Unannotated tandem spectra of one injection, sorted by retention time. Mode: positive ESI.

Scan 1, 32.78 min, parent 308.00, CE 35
strong (>30%): 201.83 243.92 265.82 279.91
medium (5-30%): 174.90 202.85 207.95 208.99 222.80 244.98 266.88 280.90
weak (<5%): 166.94 176.96 179.98 215.99 237.83 246.02 266.65 288.92

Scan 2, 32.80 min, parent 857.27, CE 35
strong (>30%): 286.97 432.97
medium (5-30%): 802.37 837.38 837.72 838.19
weak (<5%): 517.14 594.60 594.92 611.30 639.21 692.91 695.03 770.96 803.49 805.96 809.22 822.67 828.50 837.06 838.91 839.16

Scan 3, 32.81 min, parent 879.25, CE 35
strong (>30%): 733.12
medium (5-30%): 447.07 734.12 735.08
weak (<5%): 448.08 799.28

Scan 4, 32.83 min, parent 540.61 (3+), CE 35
strong (>30%): 736.35 736.73 737.21
medium (5-30%): 491.15 491.52 497.65 509.45 509.90 525.66 679.82 737.76
weak (<5%): 453.86 456.05 482.09 494.90 498.09 498.77 510.43 522.98 582.57 680.07 680.36

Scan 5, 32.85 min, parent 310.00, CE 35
strong (>30%): 243.91 245.98 267.86 281.92
medium (5-30%): 174.86 176.92 201.85 203.87 207.98 209.03 244.96 246.94 266.80 268.73 281.00 282.94
weak (<5%): 202.91 209.96 210.86 211.09 239.91 268.95

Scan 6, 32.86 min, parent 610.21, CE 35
strong (>30%): 397.16 448.18
medium (5-30%): 195.00 236.07 365.11 365.35 367.96 368.18 398.13 435.98 449.13 574.69 576.97 577.22 578.07 592.72
weak (<5%): 279.01 399.20 442.68 450.15 460.59 592.07

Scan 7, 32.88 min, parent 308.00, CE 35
strong (>30%): 243.95 265.83 279.90
medium (5-30%): 174.89 201.92 207.93 208.93 244.97 266.92 280.87
weak (<5%): 179.93 202.81 203.00 215.97 222.92 237.85 245.96

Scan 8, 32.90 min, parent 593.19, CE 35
strong (>30%): 278.97 424.92 442.73 574.58
medium (5-30%): 260.96 296.83 325.08 363.03 381.01 428.96 429.19 430.08 431.06 460.51 460.81 561.07 561.26 562.12 574.07 576.04 576.46 579.40

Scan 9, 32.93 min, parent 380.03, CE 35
strong (>30%): 310.92 311.87
medium (5-30%): 309.90 312.86
weak (<5%): 202.99

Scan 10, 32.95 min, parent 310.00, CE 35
strong (>30%): 246.00 267.87 281.91
medium (5-30%): 174.96 176.86 201.87 202.89 203.91 207.97 209.03 210.03 239.89 243.91 245.00 247.01 266.89 268.88 280.93 282.91
weak (<5%): 179.88 211.09 224.99

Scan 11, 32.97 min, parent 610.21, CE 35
strong (>30%): 397.20 448.18 449.17
medium (5-30%): 194.96 236.06 278.96 296.84 365.16 368.13 398.19 399.22 436.11 574.63 577.18 578.26 592.14 592.68 593.59
weak (<5%): 195.95 434.17 442.57 574.13

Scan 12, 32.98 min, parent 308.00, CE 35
strong (>30%): 201.91 244.00 265.91 279.91
medium (5-30%): 174.83 207.84 208.03 208.98 245.04 266.91 280.92
weak (<5%): 179.92 202.90 215.90 222.90 237.84 245.92

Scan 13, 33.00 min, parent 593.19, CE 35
strong (>30%): 279.00 424.92 430.01 442.64 574.53 574.93
medium (5-30%): 261.00 282.00 296.61 296.86 430.98 460.61 460.86 476.05 476.27 506.67 518.24 520.04 565.97 573.74 573.91 575.17

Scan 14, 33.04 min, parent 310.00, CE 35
strong (>30%): 243.96 245.95 267.83 281.92
medium (5-30%): 176.85 201.95 203.91 209.04 210.04 211.10 244.98 246.96 266.77 268.91 280.74 280.94 282.88 283.09
weak (<5%): 202.89 208.10 218.01 239.99

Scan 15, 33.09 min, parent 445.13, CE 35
strong (>30%): 176.91 268.80 352.98 426.66 426.98
medium (5-30%): 295.99 313.97 335.00 426.09
weak (<5%): 245.03 245.23 295.65 353.82 380.58 383.85 401.00 408.65 408.85 409.19 427.91 428.86 430.04

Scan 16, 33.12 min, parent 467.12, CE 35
strong (>30%): 290.99
medium (5-30%): 291.99 333.00 420.92 421.12 449.06
weak (<5%): 378.05 386.96 387.17 387.46 391.00 392.92 394.04 431.04 449.92 450.13

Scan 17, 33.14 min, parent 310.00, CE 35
strong (>30%): 243.99 245.99 267.83 281.93
medium (5-30%): 174.91 176.91 201.85 203.87 208.92 209.12 244.95 246.99 266.85 268.94 280.97 282.93
weak (<5%): 202.95 207.96 208.17 209.97 239.90 268.74

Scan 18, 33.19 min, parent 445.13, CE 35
strong (>30%): 176.95 268.85 353.01 426.82
medium (5-30%): 335.01 397.94
weak (<5%): 257.11 313.87 353.96 356.00 370.40 370.95 372.90 387.04 408.97 414.06 426.00 427.96 428.40 428.64 428.82 435.12

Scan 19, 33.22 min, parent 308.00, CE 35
strong (>30%): 201.91 243.91 265.82 279.92
medium (5-30%): 174.92 208.08 208.99 244.95 266.75 280.95
weak (<5%): 179.90 180.08 202.87 207.75 215.94 222.73 235.96 237.83 246.09 267.82 288.95 293.49

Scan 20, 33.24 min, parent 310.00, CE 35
strong (>30%): 243.93 245.95 267.82 281.90
medium (5-30%): 176.91 201.90 203.88 209.00 210.00 211.05 244.96 246.95 266.82 268.80 280.92 282.94
weak (<5%): 174.85 179.96 202.96 224.82 239.85 265.83

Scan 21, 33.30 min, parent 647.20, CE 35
strong (>30%): 603.13 604.10
medium (5-30%): 399.05 561.15 629.13 630.13
weak (<5%): 437.01 467.01 467.17 514.02 584.03 585.03 627.83 628.10

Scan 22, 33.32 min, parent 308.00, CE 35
strong (>30%): 201.86 243.91 265.82 279.98
medium (5-30%): 174.90 207.91 208.13 208.97 244.95 265.00 266.78 280.95
weak (<5%): 176.91 179.87 202.85 222.80 237.85 239.85 245.97

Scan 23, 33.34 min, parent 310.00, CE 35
strong (>30%): 243.96 246.00 267.90 281.90
medium (5-30%): 174.92 176.91 201.91 202.92 203.92 207.96 209.00 210.01 245.01 246.95 264.97 266.89 268.90 280.89 282.88
weak (<5%): 175.94 179.82 224.83

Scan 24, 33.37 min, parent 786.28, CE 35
strong (>30%): 558.99 588.86
medium (5-30%): 311.07 323.06 335.19 401.01 419.04 487.11 504.73 505.04 523.04 541.09 559.91 560.17 574.99 589.86 625.15 626.05 626.30 693.90 751.04 767.99

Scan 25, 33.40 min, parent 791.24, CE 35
strong (>30%): 611.04
medium (5-30%): 525.10 567.13 581.07 612.08 615.16 747.17 748.13
weak (<5%): 526.20 567.97 568.18 582.17 614.03 705.33 770.63

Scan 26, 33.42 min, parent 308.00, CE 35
strong (>30%): 201.90 243.91 265.83 279.96
medium (5-30%): 174.90 208.04 209.05 245.01 264.98 266.82 280.97
weak (<5%): 177.10 179.93 202.84 203.00 215.95 222.75 222.98 237.82 246.04 292.45

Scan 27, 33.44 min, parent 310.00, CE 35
strong (>30%): 203.96 244.00 246.00 267.89 281.86
medium (5-30%): 176.91 201.80 202.89 207.96 208.96 209.95 211.00 239.81 244.96 246.95 265.03 266.94 268.84 279.04 280.91 282.90
weak (<5%): 265.98

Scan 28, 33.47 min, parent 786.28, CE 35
strong (>30%): 559.04 588.84
medium (5-30%): 311.08 323.09 335.02 377.14 400.93 499.11 523.08 541.02 560.07 588.10 589.92 607.05 609.14 610.27 625.19 712.22 733.42 758.22 768.06 774.48

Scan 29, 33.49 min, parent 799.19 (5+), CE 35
strong (>30%): 746.32 833.55 866.45 866.79 899.23 899.49 932.19 932.57 933.01 965.61
medium (5-30%): 693.51 719.86 720.14 772.32 772.59 833.27 865.92 867.23 892.10 899.98 900.30 966.16

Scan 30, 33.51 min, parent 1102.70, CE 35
strong (>30%): 665.21 666.21
medium (5-30%): 339.09 485.21 486.18 607.09 647.19 648.00 648.21 667.18 834.31 892.32 893.30 1043.36 1044.19 1044.44 1083.00 1083.52 1084.20 1084.52
weak (<5%): 504.13 1085.50

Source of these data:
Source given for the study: Lotus japonicus
Acquired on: LTQ-FT (Thermo Fisher Scientific)
This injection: ecotype: B-129; tissue: leaf; organism: Lotus japonicus
Study: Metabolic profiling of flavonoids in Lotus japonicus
